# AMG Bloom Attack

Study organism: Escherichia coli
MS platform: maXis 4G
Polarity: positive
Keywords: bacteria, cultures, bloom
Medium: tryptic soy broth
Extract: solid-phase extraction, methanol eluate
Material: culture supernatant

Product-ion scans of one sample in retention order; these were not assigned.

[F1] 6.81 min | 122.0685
m/z            интенсивность
80.9267        0.04
88.9808        0.07
95.0290        0.06
105.0454       1.00
106.0477       0.04
122.0698       0.20

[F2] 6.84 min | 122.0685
m/z            интенсивность
79.0377        0.06
95.0367        0.09
105.0203       0.08
105.0471       1.00
122.0691       0.45

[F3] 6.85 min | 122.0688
m/z            интенсивность
79.0361        0.07
95.0667        0.06
97.9851        0.10
105.0448       1.00
106.0470       0.20
107.9828       0.04
122.0724       0.22

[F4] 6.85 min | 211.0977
m/z            интенсивность
86.0764        0.22
98.0342        0.02
114.0666       0.09
115.1003       0.01
119.0546       0.02
128.0601       0.02
138.0962       0.04
139.0989       0.03
140.1152       0.03
154.0370       0.04
155.0436       0.01
155.1199       0.03
156.0433       0.01
163.9833       0.01
166.0812       0.01
167.0391       0.02
171.1612       0.01
174.0707       0.01
183.1130       0.06
184.1039       0.01
185.1238       0.01
193.0934       0.01
198.9028       0.02
211.0970       1.00

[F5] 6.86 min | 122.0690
m/z            интенсивность
103.0244       0.05
105.0458       1.00
109.9896       0.08
119.9324       0.05
122.0690       0.55

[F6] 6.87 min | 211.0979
m/z            интенсивность
86.0766        0.16
87.0780        0.02
98.0363        0.07
114.0645       0.05
137.0775       0.01
138.0961       0.04
139.0983       0.01
140.9544       0.01
152.0406       0.02
154.0400       0.07
155.0462       0.01
165.1009       0.01
167.1172       0.01
168.0979       0.01
183.1087       0.15
184.0731       0.02
195.0846       0.02
211.0984       1.00

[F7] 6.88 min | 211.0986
m/z            интенсивность
86.0790        0.10
98.0364        0.05
110.0490       0.01
114.0644       0.02
115.0773       0.01
127.0592       0.02
134.0304       0.01
138.0986       0.02
148.0766       0.01
153.0331       0.01
154.0372       0.04
157.0576       0.01
165.1024       0.03
183.1088       0.08
184.0902       0.02
184.1096       0.01
192.0640       0.01
195.0723       0.01
211.0978       1.00

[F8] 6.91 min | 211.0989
m/z            интенсивность
83.0659        0.01
86.0766        0.14
86.0918        0.03
98.0394        0.18
105.0462       0.02
114.0673       0.05
127.0567       0.02
138.0964       0.07
140.0895       0.04
140.1144       0.02
153.0331       0.02
154.0373       0.06
155.0383       0.04
155.1184       0.02
164.0672       0.03
166.0864       0.02
168.0268       0.02
168.1364       0.04
183.1108       0.08
184.1131       0.03
195.0472       0.02
197.0856       0.02
211.0980       1.00

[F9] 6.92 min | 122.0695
m/z            интенсивность
105.0189       0.10
105.0465       1.00
106.0472       0.20
122.0688       0.16

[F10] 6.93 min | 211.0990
m/z            интенсивность
85.0229        0.02
86.0760        0.27
98.0396        0.05
114.0659       0.03
125.0448       0.03
138.0970       0.13
150.0943       0.02
154.0354       0.03
155.1190       0.04
157.9978       0.02
169.0245       0.02
171.0767       0.02
183.1127       0.06
184.1136       0.02
185.1167       0.02
193.0934       0.02
211.0988       1.00

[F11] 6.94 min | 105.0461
m/z            интенсивность
103.0377       0.10
105.0466       1.00

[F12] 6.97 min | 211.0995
m/z            интенсивность
81.0133        0.01
86.0776        0.16
98.0387        0.06
126.9942       0.01
127.0593       0.03
138.0679       0.02
138.1015       0.04
153.0297       0.03
154.0425       0.05
166.0999       0.03
169.0605       0.03
183.1147       0.02
184.1168       0.04
185.0310       0.01
189.0345       0.03
190.0500       0.03
196.0833       0.02
208.1461       0.01
211.0993       1.00

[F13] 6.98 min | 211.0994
m/z            интенсивность
86.0789        0.16
97.0439        0.02
98.0401        0.10
110.0474       0.03
114.9553       0.03
127.0656       0.03
138.0989       0.04
140.1148       0.02
148.9822       0.02
154.0417       0.09
155.0477       0.03
155.1168       0.02
165.1074       0.02
166.0647       0.02
166.0886       0.04
167.1204       0.03
169.0638       0.02
183.1116       0.11
195.0524       0.02
209.0840       0.03
211.0988       1.00

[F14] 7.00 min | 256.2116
m/z            интенсивность
83.0705        0.08
84.0712        0.07
95.0590        0.05
97.0783        0.05
103.0516       0.12
106.0267       0.05
115.9285       0.05
137.0690       0.06
151.1161       0.05
169.0814       0.05
181.1227       0.07
185.0799       0.07
189.9634       0.04
195.0929       0.05
196.0679       0.05
197.0807       0.06
203.0390       0.05
212.8301       0.07
233.8483       0.13
239.1959       0.06
244.0988       0.07
253.8601       0.05
256.2091       1.00

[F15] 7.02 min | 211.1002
m/z            интенсивность
86.0445        0.01
86.0778        0.12
98.0392        0.08
114.0666       0.12
115.0706       0.02
124.0827       0.03
126.0247       0.01
127.0607       0.04
138.0944       0.04
140.0938       0.02
143.0515       0.02
153.0714       0.02
154.0415       0.08
155.0465       0.03
155.1146       0.01
166.0822       0.02
168.0388       0.02
168.1013       0.01
169.0622       0.01
183.1094       0.09
184.1138       0.02
185.1272       0.01
195.0223       0.02
197.1244       0.02
211.0997       1.00

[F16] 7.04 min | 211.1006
m/z            интенсивность
86.0775        0.16
87.0764        0.02
98.0372        0.07
114.0720       0.05
129.0736       0.02
137.0408       0.01
138.0975       0.07
153.0342       0.04
154.0381       0.05
155.0441       0.02
155.0591       0.02
155.1208       0.01
169.0601       0.02
177.0410       0.02
179.9704       0.02
183.0972       0.04
194.0795       0.02
211.1005       1.00

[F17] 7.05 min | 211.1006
m/z            интенсивность
86.0783        0.15
97.0422        0.02
98.0397        0.03
114.0671       0.03
121.0777       0.02
127.0637       0.02
138.0993       0.03
154.0421       0.06
155.1089       0.01
155.1360       0.02
156.1252       0.01
166.0442       0.01
166.0911       0.02
171.1360       0.02
183.1115       0.08
211.1003       1.00

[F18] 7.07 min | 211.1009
m/z            интенсивность
86.0769        0.25
98.0353        0.03
98.0757        0.03
114.0693       0.06
115.0258       0.02
128.0663       0.03
138.0941       0.04
139.0835       0.02
139.0980       0.02
149.0764       0.02
154.0535       0.02
155.1270       0.02
156.0261       0.01
167.0821       0.01
182.1137       0.02
183.1144       0.10
209.0866       0.02
211.1011       1.00

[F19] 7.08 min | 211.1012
m/z            интенсивность
86.0781        0.07
87.0791        0.03
97.0447        0.03
98.0395        0.06
114.0664       0.05
117.0687       0.02
126.0486       0.01
129.0766       0.01
138.0943       0.01
153.0314       0.01
154.0379       0.05
155.1251       0.01
167.0427       0.02
168.1019       0.01
183.1062       0.11
184.1214       0.03
185.1286       0.02
209.0814       0.03
211.1005       1.00

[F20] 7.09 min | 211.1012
m/z            интенсивность
85.9193        0.01
86.0781        0.17
97.0435        0.02
98.0382        0.07
99.0807        0.03
110.0501       0.02
113.0000       0.01
114.0648       0.02
114.0821       0.02
115.0658       0.02
120.0552       0.01
124.0465       0.01
125.0445       0.01
127.0561       0.02
129.0751       0.02
130.8289       0.01
136.9918       0.02
138.1016       0.02
154.0445       0.08
155.0513       0.02
155.1186       0.01
156.0407       0.02
166.0885       0.01
167.0270       0.02
167.0889       0.01
173.9761       0.01
183.1140       0.06
184.1120       0.02
194.0800       0.01
211.1012       1.00

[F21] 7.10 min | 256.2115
m/z            интенсивность
81.0542        0.08
83.0689        0.16
93.0501        0.11
94.9238        0.05
97.0815        0.11
169.1136       0.08
196.0710       0.14
197.0965       0.08
219.1746       0.11
228.8528       0.07
235.0619       0.08
238.1971       0.14
251.8527       0.12
252.0348       0.06
252.8593       0.07
256.2138       1.00

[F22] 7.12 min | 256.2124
m/z            интенсивность
76.9905        0.05
89.0448        0.10
95.0660        0.05
109.0586       0.03
130.1022       0.04
133.0357       0.03
135.0288       0.04
153.0337       0.06
167.1064       0.05
173.0739       0.04
181.0447       0.07
184.0509       0.04
195.0974       0.05
196.0805       0.05
197.0946       0.05
206.9748       0.04
218.9664       0.04
220.8339       0.06
228.8480       0.05
229.1107       0.08
233.8400       0.05
233.8647       0.07
234.8586       0.05
235.8561       0.06
240.1066       0.06
244.1067       0.07
250.7928       0.06
256.2102       1.00

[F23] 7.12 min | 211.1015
m/z            интенсивность
80.0344        0.03
86.0772        0.24
98.0384        0.14
114.0691       0.04
115.0797       0.02
138.0977       0.07
140.1154       0.03
153.0378       0.02
154.0377       0.11
155.0512       0.02
155.1231       0.10
182.0287       0.03
183.1149       0.06
211.1036       1.00

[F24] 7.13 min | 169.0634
m/z            интенсивность
98.0405        0.11
126.0313       0.11
141.0353       0.14
141.0712       0.19
143.0888       0.13
169.0626       1.00

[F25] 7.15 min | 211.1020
m/z            интенсивность
86.0779        0.21
96.0234        0.02
97.9711        0.02
98.0413        0.09
110.0376       0.02
114.0700       0.02
116.0473       0.01
116.0849       0.02
126.0168       0.03
137.0466       0.02
138.1011       0.08
139.1045       0.03
140.1125       0.02
154.0408       0.14
155.0472       0.05
155.1228       0.02
163.0273       0.02
183.1141       0.05
184.1150       0.02
186.0304       0.03
211.1017       1.00

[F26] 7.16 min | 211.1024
m/z            интенсивность
86.0786        0.15
87.0752        0.01
93.0085        0.01
96.0266        0.01
114.0650       0.04
127.0244       0.02
127.0602       0.03
137.0704       0.03
138.0602       0.02
138.0993       0.02
144.0372       0.01
154.0437       0.05
155.0433       0.02
166.0887       0.01
181.0614       0.02
183.0806       0.01
183.1160       0.10
202.9217       0.01
203.1034       0.01
207.9908       0.01
211.1038       1.00

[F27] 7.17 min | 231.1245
m/z            интенсивность
86.0786        1.00
87.0788        0.05
119.0681       0.06
130.0236       0.06
168.0674       0.07
175.9572       0.04
182.0490       0.03
184.0760       0.04
203.0840       0.04
209.8658       0.06
213.0868       0.06
218.1040       0.07
231.1269       0.24

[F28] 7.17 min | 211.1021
m/z            интенсивность
86.0783        0.14
98.0381        0.17
110.0444       0.02
114.0618       0.02
117.0302       0.02
124.0656       0.03
130.9997       0.02
138.0956       0.03
140.1187       0.02
154.0454       0.08
155.0478       0.02
155.1200       0.02
165.1054       0.02
167.0784       0.02
173.9335       0.01
183.1126       0.09
185.1220       0.02
193.0252       0.02
195.0711       0.02
211.1018       1.00

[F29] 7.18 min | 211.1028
m/z            интенсивность
86.0763        0.13
87.0828        0.01
98.0408        0.05
114.0695       0.05
122.0640       0.03
127.0616       0.02
129.1324       0.01
138.0991       0.05
147.0519       0.02
153.0430       0.01
154.0454       0.04
155.0451       0.01
155.1174       0.01
166.1051       0.01
168.1081       0.02
181.1002       0.01
183.1118       0.07
211.1026       1.00

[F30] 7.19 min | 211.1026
m/z            интенсивность
85.0226        0.02
86.0794        0.10
98.0405        0.10
114.0722       0.05
115.0713       0.02
126.0306       0.02
137.0446       0.06
138.0968       0.02
139.1003       0.02
142.0210       0.02
150.0993       0.04
154.0456       0.04
155.0415       0.03
155.1167       0.02
156.0842       0.03
180.0340       0.02
183.1149       0.13
198.8978       0.02
211.1017       1.00
